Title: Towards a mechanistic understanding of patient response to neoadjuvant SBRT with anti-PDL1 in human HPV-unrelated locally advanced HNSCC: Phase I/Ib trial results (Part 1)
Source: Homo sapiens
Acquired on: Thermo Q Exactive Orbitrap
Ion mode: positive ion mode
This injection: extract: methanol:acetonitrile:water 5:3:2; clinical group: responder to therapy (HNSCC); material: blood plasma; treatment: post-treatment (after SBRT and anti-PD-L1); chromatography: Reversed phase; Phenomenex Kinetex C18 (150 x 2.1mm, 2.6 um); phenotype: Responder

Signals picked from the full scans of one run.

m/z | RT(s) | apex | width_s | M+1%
211.775 | 50 | 7.9e4 | 2 | -
239.095 | 50 | 5.2e4 | 8 | -
106.050 | 50 | 4.9e4 | 10 | -
143.107 | 50 | 4.7e4 | 59 | -
647.025 | 50 | 1.9e5 | 5 | 26
874.936 | 50 | 7.4e4 | 5 | -
168.102 | 50 | 3.9e4 | 14 | -
143.034 | 50 | 3.1e5 | 52 | -
391.987 | 50 | 1.2e5 | 5 | -
109.102 | 50 | 1.1e5 | 68 | -
492.899 | 50 | 9.4e4 | 3 | -
127.075 | 50 | 9.3e4 | 3 | -
209.154 | 50 | 5.0e4 | 38 | -
331.284 | 50 | 4.3e4 | 4 | -
269.247 | 50 | 3.9e4 | 6 | -
629.195 | 50 | 3.1e5 | 24 | -
211.058 | 50 | 3.1e5 | 5 | -
324.129 | 50 | 3.1e5 | 8 | -
152.034 | 50 | 3.0e5 | 5 | -
180.029 | 50 | 2.5e5 | 5 | -
171.029 | 50 | 2.4e5 | 4 | -
410.022 | 50 | 1.8e5 | 7 | -
123.044 | 50 | 1.8e5 | 7 | -
433.978 | 50 | 1.6e5 | 7 | -
229.155 | 50 | 1.4e5 | 15 | -
281.051 | 50 | 1.4e5 | 4 | -
283.263 | 50 | 1.3e5 | 59 | -
599.056 | 50 | 1.1e5 | 7 | -
189.039 | 50 | 1.0e5 | 4 | -
807.061 | 50 | 1.0e5 | 6 | -
115.003 | 50 | 8.9e4 | 5 | -
683.917 | 50 | 8.1e4 | 5 | -
682.910 | 50 | 7.9e4 | 4 | -
173.117 | 50 | 7.7e4 | 60 | -
119.034 | 50 | 6.3e4 | 2 | -
161.044 | 50 | 5.9e4 | 5 | -
347.977 | 50 | 5.9e4 | 11 | -
148.088 | 50 | 5.7e4 | 12 | -
225.185 | 50 | 5.6e4 | 22 | -
101.024 | 50 | 5.5e4 | 4 | -
151.112 | 50 | 5.4e4 | 56 | -
247.097 | 50 | 5.1e4 | 9 | -
119.049 | 50 | 5.0e4 | 6 | -
859.971 | 50 | 5.0e4 | 5 | -
506.996 | 50 | 4.9e4 | 3 | -
538.036 | 50 | 4.9e4 | 8 | -
316.094 | 50 | 4.4e4 | 7 | -
117.074 | 50 | 4.2e4 | 3 | -
137.079 | 50 | 3.9e4 | 3 | -
241.179 | 50 | 3.8e4 | 2 | -
142.123 | 50 | 3.4e4 | 3 | -
108.045 | 51 | 8.3e4 | 63 | -
520.985 | 51 | 5.2e4 | 9 | -
539.146 | 51 | 5.2e4 | 10 | -
97.065 | 51 | 4.8e4 | 4 | -
705.212 | 51 | 3.5e4 | 3 | -
228.232 | 51 | 3.6e4 | 2 | -
216.793 | 51 | 3.5e4 | 4 | -
415.964 | 51 | 3.0e5 | 7 | -
403.091 | 51 | 2.8e5 | 4 | 21
125.107 | 51 | 2.7e5 | 3 | -
786.141 | 51 | 2.1e5 | 4 | 28
183.084 | 51 | 1.9e5 | 6 | -
216.050 | 51 | 1.7e5 | 5 | -
198.040 | 51 | 1.1e5 | 5 | -
117.055 | 51 | 1.1e5 | 58 | -
181.026 | 51 | 1.0e5 | 13 | -
294.101 | 51 | 9.9e4 | 4 | -
213.068 | 51 | 8.3e4 | 5 | -
406.138 | 51 | 8.3e4 | 15 | -
207.032 | 51 | 7.5e4 | 16 | -
385.061 | 51 | 6.4e4 | 3 | -
875.941 | 51 | 5.9e4 | 4 | -
325.132 | 51 | 5.4e4 | 6 | -
600.059 | 51 | 4.6e4 | 4 | -
170.045 | 51 | 4.6e4 | 3 | -
171.065 | 51 | 4.5e4 | 2 | -
173.081 | 51 | 4.4e4 | 6 | -
434.980 | 51 | 4.3e4 | 2 | -
196.041 | 51 | 3.9e4 | 3 | -
163.112 | 51 | 3.3e4 | 3 | -
594.114 | 52 | 1.3e5 | 4 | -
125.060 | 52 | 5.9e4 | 60 | -
113.024 | 52 | 5.8e4 | 2 | -
162.058 | 52 | 5.6e4 | 10 | -
299.258 | 52 | 5.1e4 | 24 | -
200.092 | 52 | 4.8e4 | 7 | -
447.099 | 52 | 4.2e4 | 4 | -
613.163 | 52 | 4.1e4 | 2 | -
168.055 | 52 | 3.2e4 | 3 | -
407.030 | 52 | 1.9e5 | 8 | 36
442.975 | 52 | 1.1e5 | 8 | -
308.522 | 52 | 1.1e5 | 4 | -
208.365 | 52 | 7.4e4 | 6 | -
181.122 | 52 | 6.3e4 | 65 | -
601.046 | 52 | 6.2e4 | 6 | -
141.055 | 52 | 4.7e4 | 59 | -
357.066 | 52 | 4.2e4 | 5 | -
213.260 | 52 | 4.1e4 | 2 | -
762.179 | 52 | 3.9e4 | 9 | -
205.097 | 52 | 3.8e4 | 9 | -
159.102 | 52 | 3.3e4 | 3 | -
631.006 | 52 | 2.5e5 | 6 | 30
441.978 | 52 | 1.7e5 | 6 | -
235.092 | 52 | 9.9e4 | 10 | -
241.216 | 52 | 8.6e4 | 61 | -
451.988 | 52 | 8.4e4 | 5 | -
557.173 | 52 | 8.4e4 | 16 | -
469.999 | 52 | 7.9e4 | 6 | -
704.211 | 52 | 7.3e4 | 15 | -
632.190 | 52 | 4.1e4 | 6 | -
201.076 | 52 | 3.9e4 | 8 | -
253.216 | 52 | 3.8e4 | 10 | -
71.050 | 52 | 3.7e4 | 11 | -
844.005 | 52 | 3.7e4 | 4 | -
184.097 | 52 | 3.7e4 | 2 | -
359.028 | 52 | 3.7e4 | 8 | -
216.123 | 52 | 3.4e4 | 19 | -
197.117 | 52 | 3.4e4 | 31 | -
149.045 | 53 | 1.9e5 | 19 | -
135.080 | 53 | 6.3e4 | 62 | -
152.100 | 53 | 4.6e4 | 3 | -
133.050 | 53 | 3.6e4 | 4 | -
334.116 | 53 | 3.2e4 | 2 | -
328.983 | 53 | 1.2e5 | 11 | -
128.062 | 53 | 6.2e4 | 53 | -
127.112 | 53 | 6.0e4 | 66 | -
262.110 | 53 | 5.7e4 | 9 | -
233.138 | 53 | 5.1e4 | 40 | -
154.518 | 53 | 4.6e4 | 6 | -
391.284 | 53 | 4.5e4 | 28 | -
111.081 | 53 | 4.2e4 | 1 | -
521.117 | 53 | 3.4e4 | 5 | -
429.980 | 53 | 3.0e4 | 4 | -
165.031 | 53 | 1.8e5 | 68 | -
213.185 | 53 | 9.7e4 | 66 | -
329.006 | 53 | 5.5e4 | 13 | -
182.093 | 53 | 3.2e4 | 3 | -
702.213 | 54 | 1.4e5 | 23 | -
631.192 | 54 | 8.8e4 | 15 | -
198.992 | 54 | 4.7e4 | 18 | -
520.139 | 54 | 4.2e4 | 17 | -
140.034 | 54 | 3.3e4 | 4 | -
423.007 | 54 | 2.8e5 | 10 | -
305.967 | 54 | 1.5e5 | 11 | -
155.107 | 54 | 1.4e5 | 68 | -
225.043 | 54 | 1.0e5 | 12 | -
185.153 | 54 | 6.2e4 | 63 | -
537.166 | 54 | 3.7e4 | 2 | -
169.097 | 54 | 3.7e4 | 6 | -
165.091 | 54 | 3.6e4 | 5 | -
188.071 | 54 | 3.4e4 | 3 | -
374.098 | 54 | 3.3e4 | 6 | -
166.026 | 55 | 5.5e4 | 8 | -
428.977 | 55 | 1.5e5 | 6 | -
87.045 | 55 | 1.4e5 | 45 | -
227.200 | 55 | 1.1e5 | 66 | -
157.020 | 55 | 8.3e4 | 4 | -
287.149 | 55 | 7.0e4 | 23 | -
97.029 | 55 | 5.8e4 | 60 | -
290.978 | 55 | 5.7e4 | 11 | -
235.003 | 55 | 5.0e4 | 9 | -
126.066 | 55 | 4.5e4 | 52 | -
155.081 | 55 | 4.3e4 | 32 | -
115.087 | 55 | 3.8e4 | 37 | -
159.065 | 55 | 3.3e4 | 26 | -
127.058 | 55 | 3.3e4 | 5 | -
73.066 | 55 | 2.8e4 | 2 | -
127.075 | 55 | 9.7e4 | 4 | -
460.961 | 55 | 6.7e4 | 11 | -
313.034 | 55 | 5.3e4 | 9 | -
174.112 | 55 | 4.0e4 | 51 | -
118.065 | 55 | 3.9e4 | 38 | -
332.206 | 55 | 3.5e4 | 2 | -
285.984 | 55 | 3.3e4 | 3 | -
657.225 | 55 | 3.3e4 | 2 | -
82.066 | 55 | 3.0e4 | 8 | -
194.081 | 55 | 2.8e4 | 2 | -
129.074 | 56 | 3.9e4 | 47 | -
137.071 | 56 | 3.3e4 | 21 | -
333.119 | 56 | 5.4e4 | 10 | -
235.133 | 56 | 4.7e4 | 52 | -
150.055 | 56 | 2.6e4 | 4 | -
429.025 | 56 | 1.5e5 | 7 | -
262.998 | 56 | 1.1e5 | 11 | -
276.986 | 56 | 8.7e4 | 9 | -
289.980 | 56 | 6.9e4 | 15 | -
168.123 | 56 | 6.5e4 | 64 | -
281.008 | 56 | 5.4e4 | 13 | -
179.091 | 56 | 5.0e4 | 57 | -
261.009 | 56 | 4.3e4 | 9 | -
424.011 | 56 | 4.2e4 | 5 | -
168.055 | 56 | 3.4e4 | 11 | -
240.180 | 56 | 3.4e4 | 4 | -
131.082 | 57 | 6.7e4 | 42 | -
107.071 | 57 | 4.9e4 | 60 | -
113.096 | 57 | 3.3e4 | 44 | -
269.247 | 57 | 2.7e4 | 2 | -
110.072 | 57 | 3.5e4 | 5 | -
260.993 | 58 | 4.1e4 | 12 | -
